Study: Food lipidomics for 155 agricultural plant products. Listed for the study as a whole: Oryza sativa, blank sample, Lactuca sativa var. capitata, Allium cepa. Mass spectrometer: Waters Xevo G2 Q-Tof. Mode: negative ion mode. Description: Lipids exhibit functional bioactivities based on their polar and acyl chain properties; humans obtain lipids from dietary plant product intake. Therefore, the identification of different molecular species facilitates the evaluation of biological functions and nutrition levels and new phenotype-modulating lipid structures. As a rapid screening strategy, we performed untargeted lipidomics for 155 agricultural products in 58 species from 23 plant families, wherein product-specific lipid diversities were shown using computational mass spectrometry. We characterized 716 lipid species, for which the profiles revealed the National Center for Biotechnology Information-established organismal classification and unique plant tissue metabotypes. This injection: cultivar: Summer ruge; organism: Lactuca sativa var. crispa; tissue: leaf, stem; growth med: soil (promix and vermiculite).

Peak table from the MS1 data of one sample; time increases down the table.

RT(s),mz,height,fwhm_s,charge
452,791.416,2.2e2,4,-
452,970.781,1.7e2,4,-
452,130.042,1.5e2,5,-
452,670.444,2.5e2,2,-
452,123.060,2.3e2,2,-
452,935.722,3.7e2,2,-
452,148.050,2.7e2,2,-
452,960.741,2.6e2,3,-
453,696.471,5.4e2,3,-
453,939.535,2.5e2,2,-
453,124.051,1.8e2,2,-
453,975.807,4.1e2,1,-
453,955.753,2.6e2,3,-
453,106.040,3.6e2,3,-
453,956.772,2.8e2,1,-
453,1091.864,1.7e2,2,-
454,195.814,3.2e2,2,-
454,697.479,4.3e2,2,-
454,1445.979,1.6e2,2,-
454,675.601,2.9e2,3,-
455,673.595,5.1e2,2,-
455,763.458,2.6e2,3,-
455,956.761,2.1e2,2,-
455,142.882,2.0e2,2,-
455,990.799,1.6e2,5,-
455,770.439,2.0e2,3,-
455,696.470,7.0e2,3,-
455,1445.928,4.9e2,4,-
455,195.809,3.9e2,3,-
455,1089.866,1.8e2,3,-
455,758.475,1.8e2,2,-
456,1446.950,3.5e2,4,-
456,802.568,2.6e2,3,-
456,1090.858,1.8e2,2,-
456,1423.967,1.5e2,6,-
456,110.035,1.6e2,3,-
456,134.036,1.5e2,4,-
456,694.451,4.6e2,5,-
457,951.506,4.9e2,1,-
457,320.718,3.0e2,2,-
457,691.434,2.4e2,2,-
457,139.004,2.2e2,6,-
457,956.779,1.8e2,2,-
457,123.054,1.6e2,2,-
457,729.435,1.5e2,2,-
457,938.543,3.0e2,2,-
457,747.597,2.3e2,2,-
457,870.639,2.4e2,2,-
458,871.634,3.2e2,2,-
458,691.453,2.1e2,2,-
458,956.768,3.8e2,3,-
458,758.464,2.6e2,2,-
459,769.454,5.2e2,3,-
459,697.475,4.6e2,3,-
459,142.883,4.1e2,3,-
459,938.529,2.0e2,2,-
459,1447.991,4.1e2,2,-
459,137.006,1.8e2,2,-
459,1446.968,1.6e2,2,-
459,802.563,2.4e2,3,-
459,589.563,1.8e2,2,-
459,694.457,5.7e2,11,-
459,683.608,4.3e2,2,1
460,692.444,3.0e2,2,-
460,1450.994,1.8e2,2,-
460,735.469,1.5e2,2,-
460,123.057,2.6e2,2,-
460,633.619,1.8e2,7,-
460,871.626,1.6e2,2,-
460,696.473,6.1e2,3,-
461,195.811,3.0e2,3,-
461,138.022,1.9e2,2,-
461,938.542,1.6e2,4,-
461,767.423,2.0e2,2,-
461,970.775,2.1e2,1,-
461,747.603,2.1e2,1,-
461,842.592,2.3e2,2,-
462,187.944,2.2e2,4,-
462,199.805,1.8e2,3,-
462,746.600,5.1e2,5,-
462,197.811,2.9e2,4,-
462,732.444,2.4e2,1,-
462,870.625,2.0e2,3,-
462,288.753,1.7e2,2,-
462,692.442,2.0e2,2,-
462,219.844,1.6e2,2,-
463,969.787,3.3e2,3,1
463,174.957,2.0e2,4,-
463,124.050,2.6e2,2,-
463,160.843,1.8e2,1,-
463,758.467,1.7e2,3,-
463,137.037,1.6e2,1,-
463,320.719,2.5e2,2,-
463,137.008,1.6e2,1,-
463,673.471,2.4e2,1,-
463,793.430,2.3e2,1,-
463,634.619,1.8e2,2,-
464,753.426,1.6e2,3,-
464,563.565,2.6e2,2,-
464,1446.950,1.8e2,2,-
464,136.050,2.0e2,2,-
464,1447.955,3.2e2,4,-
464,589.546,1.8e2,2,-
465,670.465,3.4e2,1,-
465,698.485,1.8e2,2,-
465,951.514,1.7e2,2,-
466,106.042,3.2e2,3,-
466,1445.948,1.9e2,3,-
466,697.495,3.4e2,3,-
466,976.823,3.1e2,2,-
466,197.811,2.7e2,3,-
466,969.764,2.2e2,2,-
466,148.053,1.7e2,1,-
466,842.587,2.3e2,4,-
467,957.771,3.4e2,5,1
467,134.037,2.5e2,2,-
467,1141.893,2.3e2,2,-
467,761.448,1.9e2,2,-
467,975.814,3.1e2,6,-
467,691.430,3.9e2,3,1
467,756.446,2.4e2,6,-
467,197.808,3.4e2,2,-
467,937.542,3.0e2,2,-
467,182.835,1.9e2,2,-
468,199.804,3.3e2,2,-
468,938.531,2.6e2,7,-
468,870.626,2.1e2,2,-
468,1021.830,3.0e2,2,-
468,320.720,2.1e2,1,-
468,769.416,1.8e2,2,-
469,144.883,3.1e2,3,-
469,589.556,1.8e2,2,-
469,763.477,1.5e2,3,-
469,1022.826,2.9e2,2,-
469,1447.941,2.3e2,3,-
470,791.399,3.3e2,3,-
470,815.412,2.9e2,2,-
470,187.944,2.0e2,4,-
470,969.786,4.9e2,2,-
470,673.474,2.0e2,5,-
470,199.811,1.7e2,3,-
471,697.480,5.2e2,2,-
471,970.764,4.2e2,4,-
471,959.741,2.8e2,3,-
471,124.053,2.0e2,5,-
472,536.544,6.7e2,5,-
472,672.463,6.4e2,4,-
472,696.476,4.4e2,6,-
472,691.444,3.6e2,6,-
472,137.010,3.3e2,4,-
472,984.796,2.4e2,5,-
472,197.809,4.6e2,3,-
472,969.771,4.2e2,3,-
472,134.037,1.9e2,3,-
472,907.701,1.9e2,3,-
473,673.483,2.2e2,3,-
473,136.052,1.8e2,1,-
474,120.052,1.8e2,2,-
474,1447.972,1.6e2,1,-
474,123.057,2.5e2,6,-
474,106.039,1.6e2,6,-
474,697.477,3.0e2,2,-
474,142.885,2.7e2,1,-
474,734.452,1.6e2,3,-
475,769.441,2.5e2,2,-
475,199.806,2.5e2,4,-
475,150.070,1.7e2,2,-
475,142.881,2.4e2,2,-
475,322.713,2.0e2,3,-
476,983.789,4.5e2,4,1
476,697.492,4.3e2,1,1
476,758.457,1.8e2,3,-
476,1118.886,2.9e2,2,-
476,988.776,2.8e2,2,-
477,964.777,5.6e2,1,-
477,961.764,5.0e2,3,-
477,124.051,1.7e2,3,-
477,963.750,4.2e2,2,-
477,187.944,2.0e2,2,-
477,989.783,3.1e2,2,-
478,815.423,2.2e2,2,-
478,937.544,2.0e2,2,-
478,123.058,1.8e2,2,-
478,758.473,2.0e2,2,-
478,1447.971,2.0e2,2,-
478,697.475,5.9e2,2,-
479,670.449,3.9e2,1,-
479,962.770,4.1e2,3,-
479,826.548,2.1e2,2,-
479,629.590,1.9e2,3,-
479,756.440,1.8e2,2,-
480,1445.942,1.9e2,3,-
480,127.053,1.6e2,1,-
480,694.446,4.5e2,2,-
480,802.547,2.4e2,2,-
480,187.941,2.3e2,2,-
480,110.037,1.9e2,2,-
480,711.651,7.0e2,4,-
480,199.806,4.1e2,1,-
480,670.459,3.0e2,3,-
480,142.882,2.1e2,3,-
480,134.036,1.8e2,3,-
481,963.764,2.3e2,4,-
481,961.773,4.2e2,2,-
481,712.652,4.5e2,3,-
482,697.485,4.9e2,3,-
482,629.578,2.5e2,1,-
482,123.057,2.0e2,3,-
482,656.613,1.7e2,3,-
482,791.412,2.4e2,4,-
482,106.039,3.4e2,4,-
483,199.809,3.0e2,1,-
483,701.636,1.6e2,2,-
483,756.440,3.3e2,2,-
483,972.775,1.5e2,3,-
484,748.614,2.7e2,2,-
484,106.042,2.4e2,3,-
484,199.804,1.8e2,2,-
484,113.000,2.4e2,1,-
484,672.474,5.9e2,2,-
484,951.515,2.2e2,1,-
484,181.940,1.8e2,3,-
485,673.476,4.6e2,1,-
485,195.811,1.9e2,4,-
485,144.877,3.7e2,1,-
485,216.907,1.9e2,2,-
486,697.481,4.3e2,2,-
486,692.444,2.3e2,3,-
486,778.451,1.5e2,2,-
486,142.879,4.3e2,2,-
487,780.452,3.4e2,3,-
487,937.531,2.8e2,2,-
487,698.483,2.4e2,3,-
487,791.421,1.8e2,2,-
487,322.720,2.1e2,2,-
487,148.050,1.9e2,3,-
487,694.448,5.4e2,4,-
487,197.810,2.0e2,3,-
487,137.012,1.9e2,1,-
488,673.488,3.1e2,5,-
488,136.054,1.8e2,2,-
488,174.958,2.5e2,1,-
488,150.065,1.6e2,4,-
488,112.997,3.1e2,1,-
488,320.714,2.8e2,4,-
488,226.897,1.6e2,1,-
489,697.480,4.4e2,5,-
489,134.034,2.7e2,4,-
489,694.461,6.3e2,2,-
489,197.807,3.0e2,3,-
489,769.425,2.4e2,2,-
489,802.545,2.0e2,2,-
490,1039.838,4.5e2,3,-
490,148.054,4.0e2,1,-
490,1050.852,2.4e2,2,-
490,160.842,1.8e2,2,-
491,144.880,4.6e2,2,-
491,106.043,2.1e2,3,-
491,985.796,1.7e2,2,-
491,754.427,2.7e2,4,-
491,123.057,2.7e2,5,-
491,169.878,1.7e2,2,-
491,130.041,2.3e2,4,-
492,673.475,3.0e2,5,-
492,791.415,2.6e2,2,-
492,151.053,2.6e2,2,-
492,789.414,2.1e2,3,-
492,320.717,1.9e2,3,-
492,691.438,5.2e2,4,-
492,195.813,4.4e2,2,-
492,1049.849,3.5e2,1,-
492,590.586,4.1e2,3,-
492,199.810,4.0e2,2,-
492,1050.870,2.7e2,4,-
492,985.832,2.0e2,2,-
493,756.439,2.5e2,4,-
493,698.483,1.9e2,3,-
493,938.549,1.7e2,3,-
493,197.811,4.4e2,8,-
493,694.450,3.2e2,2,-
493,802.555,3.1e2,1,-
493,870.617,1.7e2,2,-
494,739.459,2.3e2,2,-
494,142.879,3.1e2,2,-
494,793.438,2.8e2,4,-
494,699.499,2.3e2,2,-
494,842.585,2.5e2,1,-
495,791.429,2.4e2,3,-
495,870.617,1.6e2,2,-
495,187.943,2.0e2,7,-
495,753.407,2.0e2,2,-
496,692.441,2.2e2,4,-
496,937.519,2.1e2,3,-
496,124.054,3.3e2,5,-
497,142.884,2.4e2,3,-
497,320.717,3.6e2,2,-
497,106.041,3.4e2,2,-
497,120.059,2.2e2,4,-
497,953.503,2.0e2,1,-
497,144.883,3.4e2,5,-
498,670.453,3.0e2,3,-
498,697.475,4.5e2,6,-
498,142.880,4.0e2,2,-
498,696.471,5.8e2,9,-
498,939.551,1.9e2,2,-
499,182.835,2.2e2,3,-
499,127.050,1.9e2,3,-
499,563.577,6.7e2,4,-
499,124.051,2.3e2,3,-
499,150.070,1.8e2,2,-
499,756.460,3.2e2,2,-
499,937.548,3.0e2,2,-
499,663.661,2.2e2,2,-
500,672.465,6.7e2,8,1
500,1275.853,2.4e2,2,-
500,564.582,3.0e2,5,-
500,789.408,1.7e2,2,-
500,843.599,1.5e2,2,-
501,756.439,2.9e2,2,-
501,195.813,2.2e2,3,-
501,685.650,2.1e2,3,-
501,758.466,2.0e2,3,-
501,137.009,1.8e2,1,-
501,144.879,2.9e2,2,-
501,802.566,1.9e2,2,-
501,794.440,1.8e2,2,-
502,123.060,2.9e2,2,-
502,791.420,2.0e2,2,-
502,142.885,3.8e2,2,-
502,563.582,3.7e2,2,-
502,322.721,3.8e2,2,-
502,106.044,2.1e2,1,-
503,124.053,2.9e2,3,-
503,754.432,2.0e2,3,-
503,320.719,1.8e2,1,-
503,673.480,3.7e2,1,-
503,136.053,2.8e2,1,-
503,195.812,3.0e2,2,-
503,144.883,2.6e2,2,-
503,160.845,1.7e2,3,-
504,697.476,4.9e2,3,-
504,146.880,1.6e2,3,-
504,734.447,1.6e2,2,-
504,1022.826,3.0e2,3,1
504,938.532,2.8e2,2,-
504,146.970,2.2e2,2,-
504,672.477,6.0e2,6,-
505,134.036,1.7e2,2,-
505,195.815,2.2e2,3,-
505,320.723,2.0e2,2,-
505,698.483,2.0e2,2,-
505,937.510,3.6e2,2,-
505,870.630,1.7e2,5,-
505,1021.813,2.9e2,3,-
505,322.713,2.2e2,4,-
506,842.584,2.1e2,2,-
506,999.814,1.6e2,2,-
506,732.440,1.6e2,3,-
506,144.885,2.0e2,2,-
507,320.719,2.8e2,2,-
507,793.430,1.8e2,2,-
507,182.839,2.4e2,3,-
507,767.414,1.6e2,2,-
507,691.439,4.3e2,3,-
508,729.431,2.1e2,2,-
508,137.033,4.6e2,2,-
508,758.468,2.0e2,2,-
508,815.411,1.8e2,2,-
508,670.448,2.2e2,1,-
508,753.427,2.1e2,2,-
508,106.042,2.4e2,3,-
508,755.435,2.3e2,1,-
509,673.475,3.2e2,3,-
509,199.804,1.9e2,2,-
509,1011.791,1.8e2,2,-
509,112.999,1.6e2,1,-
509,485.283,1.9e2,2,-
510,123.057,1.9e2,4,-
510,130.044,1.5e2,2,-
510,791.409,3.9e2,2,-
510,146.880,1.6e2,1,-
510,937.540,2.1e2,3,-
510,751.421,3.0e2,1,-
510,698.491,2.4e2,1,-
510,938.532,1.7e2,3,-
511,669.454,6.2e2,6,-
511,770.432,1.8e2,4,-
511,780.443,1.6e2,3,-
511,694.452,4.4e2,2,-
511,320.718,1.7e2,2,-
512,144.883,4.8e2,4,-
512,322.704,1.7e2,2,-
512,815.415,1.7e2,2,-
512,791.421,2.5e2,4,1
512,148.052,1.8e2,2,-
512,669.448,6.5e2,3,-
512,197.812,3.6e2,1,-
513,195.817,1.9e2,2,-
513,699.499,1.5e2,2,-
514,134.039,3.1e2,3,-
